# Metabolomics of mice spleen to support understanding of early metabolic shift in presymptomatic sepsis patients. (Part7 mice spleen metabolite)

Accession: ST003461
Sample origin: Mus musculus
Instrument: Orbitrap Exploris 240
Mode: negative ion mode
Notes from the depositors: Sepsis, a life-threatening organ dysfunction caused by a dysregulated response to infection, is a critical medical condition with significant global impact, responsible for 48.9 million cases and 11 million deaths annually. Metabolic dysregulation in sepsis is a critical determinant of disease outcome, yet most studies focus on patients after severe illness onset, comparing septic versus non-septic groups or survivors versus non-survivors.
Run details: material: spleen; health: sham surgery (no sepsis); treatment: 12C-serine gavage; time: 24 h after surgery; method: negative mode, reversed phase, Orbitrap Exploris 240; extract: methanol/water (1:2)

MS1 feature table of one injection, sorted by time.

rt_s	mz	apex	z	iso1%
335	422.987	5.6e4	-	-
335	359.194	5.5e4	-	-
335	371.242	5.2e4	-	-
335	146.931	3.6e4	-	-
336	553.293	1.6e5	2	76
336	143.935	1.0e5	-	-
336	321.972	6.1e4	-	-
336	302.136	5.3e4	-	-
336	324.913	4.9e4	-	-
336	326.911	4.4e4	-	-
336	531.315	3.0e5	-	-
336	485.310	2.6e5	1	20
336	599.303	2.0e5	1	26
336	548.305	1.8e5	-	-
336	400.170	1.3e5	-	-
336	133.907	6.5e4	-	-
336	148.879	5.9e4	-	-
337	207.837	1.9e5	-	-
337	197.902	1.4e5	-	-
337	258.146	1.2e5	-	-
337	257.913	8.9e4	-	-
337	161.850	8.1e4	-	-
337	209.834	6.4e4	-	-
337	153.913	5.0e4	-	-
337	210.884	4.9e4	-	-
337	123.878	3.9e4	-	-
338	155.874	2.1e5	-	-
338	336.018	1.6e5	-	-
338	346.047	1.6e5	1	16
338	325.990	1.1e5	-	-
338	240.855	7.0e4	-	-
338	327.987	6.6e4	-	-
338	316.151	6.3e4	-	-
338	141.868	4.6e4	-	-
338	432.003	1.3e5	-	-
338	421.974	1.3e5	-	-
338	123.902	1.0e5	-	-
338	288.157	6.6e4	-	-
338	766.349	4.8e4	-	-
338	434.000	4.3e4	-	-
339	432.160	1.9e5	-	-
339	354.144	1.6e5	-	-
339	442.032	9.9e4	-	-
339	318.167	7.0e4	-	-
339	356.141	6.0e4	-	-
339	274.141	5.8e4	-	-
339	381.163	5.1e4	-	-
339	453.787	4.3e4	-	-
340	317.126	1.4e5	-	-
340	424.058	1.0e5	-	-
340	414.029	8.2e4	-	-
340	404.000	6.5e4	-	-
340	379.060	4.9e4	-	-
340	407.194	2.6e5	1	25
340	609.337	7.9e4	-	-
341	341.984	2.3e5	1	16
341	331.112	1.6e5	-	-
341	308.005	1.3e5	-	-
341	317.045	1.1e5	-	-
341	285.107	7.8e4	-	-
341	307.016	7.6e4	-	-
341	399.225	6.4e4	-	-
341	319.044	5.9e4	-	-
341	399.273	5.1e4	-	-
341	385.031	4.6e4	-	-
341	416.969	4.5e4	-	-
342	742.423	4.6e4	2	85
342	187.861	1.6e5	-	-
342	257.819	6.7e4	-	-
342	255.822	5.8e4	-	-
343	231.135	2.1e5	-	-
343	219.845	1.9e5	-	-
343	221.842	1.4e5	-	-
343	157.872	1.4e5	-	-
343	238.858	1.0e5	-	-
343	168.836	7.8e4	-	-
343	172.830	6.3e4	-	-
343	265.851	5.6e4	-	-
343	248.904	5.5e4	-	-
343	233.861	4.9e4	-	-
343	185.884	4.3e4	-	-
343	228.846	4.0e4	-	-
343	430.181	3.9e4	-	-
343	267.848	3.7e4	-	-
344	126.881	3.0e5	-	-
344	229.874	2.6e5	-	-
344	239.903	2.3e5	-	-
344	205.840	1.7e5	-	-
344	389.053	1.2e5	-	-
344	379.024	9.8e4	-	-
344	344.183	8.6e4	-	-
344	344.055	7.9e4	-	-
344	368.995	7.2e4	-	-
344	197.808	6.7e4	-	-
344	238.875	5.9e4	-	-
344	370.992	5.0e4	-	-
344	896.998	6.0e4	2	67
344	213.873	4.7e4	-	-
345	881.513	2.4e5	2	92
345	904.516	1.3e5	2	140
